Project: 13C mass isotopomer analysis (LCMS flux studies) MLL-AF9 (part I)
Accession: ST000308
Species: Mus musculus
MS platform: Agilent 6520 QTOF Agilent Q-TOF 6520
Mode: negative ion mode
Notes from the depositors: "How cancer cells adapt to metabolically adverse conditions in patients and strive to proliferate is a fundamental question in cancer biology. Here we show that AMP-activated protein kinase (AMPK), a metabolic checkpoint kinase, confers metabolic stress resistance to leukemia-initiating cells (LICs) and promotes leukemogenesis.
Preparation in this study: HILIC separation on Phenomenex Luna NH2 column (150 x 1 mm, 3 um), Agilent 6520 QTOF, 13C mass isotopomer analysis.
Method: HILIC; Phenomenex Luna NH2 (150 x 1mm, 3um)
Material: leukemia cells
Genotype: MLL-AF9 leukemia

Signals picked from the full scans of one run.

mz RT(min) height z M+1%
133.014 17.02 1.5e3 - -
297.005 17.02 1.4e3 - -
117.019 17.02 1.4e3 - -
435.195 17.02 1.3e3 - -
338.893 17.05 1.3e3 - -
613.301 17.07 2.6e3 1 45
193.031 17.07 1.4e3 - -
670.222 17.09 1.8e3 - -
152.985 17.10 4.1e3 - -
314.904 17.10 2.9e3 - -
235.180 17.10 2.0e3 - -
247.040 17.12 4.4e3 - -
173.001 17.12 3.3e3 - -
380.905 17.12 2.2e3 - -
440.871 17.12 1.7e3 1 37
311.910 17.12 1.5e3 - -
285.099 17.12 1.5e3 - -
129.018 17.14 4.4e3 - -
249.033 17.14 2.8e3 - -
233.924 17.14 2.4e3 - -
519.108 17.14 2.0e3 - -
85.029 17.14 1.3e3 - -
184.985 17.15 5.0e3 - -
286.911 17.15 3.9e3 1 24
197.807 17.15 2.3e3 - -
451.294 17.15 1.2e3 - -
206.966 17.15 1.2e3 - -
162.838 17.17 1.9e3 - -
133.011 17.17 1.3e3 - -
214.912 17.19 2.1e3 - -
174.948 17.20 4.7e3 - -
274.053 17.20 1.8e3 - -
195.031 17.22 1.4e3 - -
501.260 17.22 1.4e3 - -
329.092 17.22 1.4e3 - -
443.129 17.24 2.4e3 - -
347.086 17.25 1.4e3 - -
401.018 17.27 1.6e3 - -
156.939 17.27 1.2e3 - -
304.059 17.27 1.2e3 - -
442.132 17.29 1.7e3 - -
329.922 17.29 1.7e3 - -
386.013 17.30 1.8e3 - -
346.060 17.30 1.4e3 - -
459.970 17.32 2.3e3 - -
479.984 17.32 1.7e3 - -
439.962 17.32 1.7e3 - -
517.269 17.32 1.3e3 - -
160.841 17.34 2.6e3 - -
475.943 17.34 2.5e3 - -
459.967 17.34 2.0e3 1 27
288.911 17.34 1.9e3 - -
423.994 17.34 1.9e3 - -
439.965 17.34 1.8e3 - -
386.016 17.34 1.5e3 - -
119.031 17.35 2.4e3 - -
246.965 17.35 1.4e3 - -
168.990 17.37 4.3e3 - -
210.930 17.37 3.7e3 - -
170.996 17.37 2.2e3 - -
195.810 17.37 1.6e3 - -
327.029 17.37 1.4e3 - -
331.106 17.37 1.4e3 - -
719.054 17.39 3.4e3 2 51
958.743 17.39 2.9e3 3 162
718.805 17.39 2.5e3 2 106
1187.215 17.39 1.2e3 1 83
337.898 17.39 1.2e3 - -
157.122 17.40 2.5e3 - -
337.895 17.40 1.6e3 - -
331.099 17.40 1.5e3 - -
121.030 17.40 1.3e3 - -
335.902 17.40 1.3e3 - -
440.129 17.40 1.2e3 - -
197.806 17.42 1.8e3 - -
196.903 17.42 1.4e3 - -
388.130 17.44 1.5e3 - -
347.093 17.44 1.2e3 - -
406.004 17.49 3.2e3 - -
476.927 17.49 2.1e3 - -
480.970 17.50 4.2e3 1 28
498.908 17.50 2.4e3 - -
514.882 17.50 2.1e3 - -
478.923 17.50 1.4e3 - -
462.953 17.50 1.4e3 - -
404.127 17.52 2.3e3 - -
194.905 17.52 1.5e3 - -
359.987 17.52 1.3e3 - -
390.116 17.54 5.0e3 1 22
831.022 17.54 4.1e3 - -
384.983 17.54 2.5e3 - -
207.066 17.54 2.1e3 - -
830.026 17.55 3.3e3 3 99
830.022 17.57 3.4e3 3 96
291.086 17.57 1.5e3 - -
217.002 17.57 1.2e3 - -
376.099 17.59 5.9e3 - -
134.047 17.59 1.9e3 - -
156.940 17.59 1.5e3 - -
912.987 17.59 1.5e3 - -
674.249 17.59 1.3e3 - -
891.007 17.60 4.2e3 1 35
263.004 17.60 2.9e3 - -
505.977 17.60 2.3e3 - -
875.032 17.60 2.2e3 1 43
291.081 17.60 2.0e3 - -
950.945 17.60 1.5e3 - -
599.905 17.60 1.3e3 - -
928.961 17.60 1.3e3 1 36
408.010 17.62 5.6e3 - -
158.925 17.62 5.1e3 - -
430.034 17.62 3.9e3 - -
308.075 17.62 2.6e3 - -
561.955 17.62 2.3e3 - -
362.083 17.62 2.2e3 - -
529.996 17.62 1.8e3 - -
673.760 17.62 1.7e3 1 49
328.050 17.62 1.7e3 - -
539.908 17.64 3.6e3 1 14
595.869 17.64 1.6e3 - -
286.913 17.64 1.6e3 - -
966.921 17.64 1.4e3 - -
545.978 17.64 1.3e3 - -
283.265 17.65 1.7e3 1 21
541.949 17.65 1.7e3 - -
597.866 17.65 1.3e3 - -
611.841 17.67 1.7e3 - -
533.173 17.70 1.6e3 1 32
283.263 17.72 2.0e3 - -
388.131 17.72 1.9e3 - -
235.180 17.72 1.8e3 - -
288.909 17.72 1.4e3 - -
423.095 17.72 1.3e3 1 46
171.138 17.74 1.5e3 - -
214.915 17.75 1.2e3 - -
286.911 17.77 2.8e3 - -
329.921 17.77 1.5e3 - -
160.841 17.79 1.8e3 - -
329.091 17.79 1.5e3 - -
672.221 17.79 1.4e3 - -
276.049 17.79 1.3e3 - -
311.909 17.80 1.4e3 - -
249.033 17.82 3.3e3 - -
443.131 17.82 2.3e3 - -
501.264 17.82 1.7e3 - -
304.063 17.82 1.5e3 - -
207.068 17.84 2.2e3 - -
112.897 17.84 1.6e3 - -
276.931 17.85 3.6e3 1 20
325.030 17.87 3.1e3 1 27
345.088 17.87 3.0e3 - -
441.130 17.89 5.0e3 - -
197.806 17.89 2.3e3 - -
329.092 17.92 1.9e3 - -
347.091 17.92 1.7e3 - -
389.120 17.92 1.4e3 - -
330.079 17.94 1.4e3 - -
331.917 17.95 2.2e3 - -
274.051 17.97 2.4e3 1 19
285.099 17.97 1.3e3 - -
174.951 17.99 3.2e3 - -
314.904 17.99 2.5e3 - -
527.273 17.99 1.4e3 - -
162.838 18.00 1.8e3 - -
271.156 18.02 2.3e3 - -
489.273 18.02 1.9e3 - -
390.128 18.02 1.3e3 - -
195.031 18.05 1.2e3 - -
327.033 18.07 1.4e3 - -
288.066 18.07 1.3e3 - -
486.248 18.10 1.6e3 - -
317.095 18.12 1.4e3 - -
846.073 18.14 1.2e3 1 37
274.052 18.15 2.4e3 - -
503.272 18.15 2.1e3 - -
403.555 18.15 2.0e3 2 49
808.118 18.17 3.4e3 1 32
380.014 18.17 1.4e3 - -
406.954 18.20 1.3e3 - -
531.282 18.20 1.2e3 - -
522.031 18.22 2.4e3 1 42
368.997 18.22 2.1e3 - -
260.512 18.22 2.0e3 - -
231.028 18.22 1.6e3 2 41
172.522 18.22 1.6e3 - -
198.955 18.22 1.3e3 - -
484.046 18.24 3.4e3 - -
573.953 18.24 2.7e3 - -
346.058 18.24 2.0e3 - -
327.028 18.24 1.2e3 - -
208.533 18.25 2.6e3 - -
134.047 18.25 1.9e3 - -
575.950 18.25 1.4e3 - -
160.840 18.27 2.1e3 - -
206.068 18.27 1.4e3 - -
450.875 18.29 1.5e3 - -
360.967 18.30 1.7e3 - -
195.809 18.30 1.5e3 - -
452.875 18.30 1.4e3 - -
340.994 18.32 4.7e3 - -
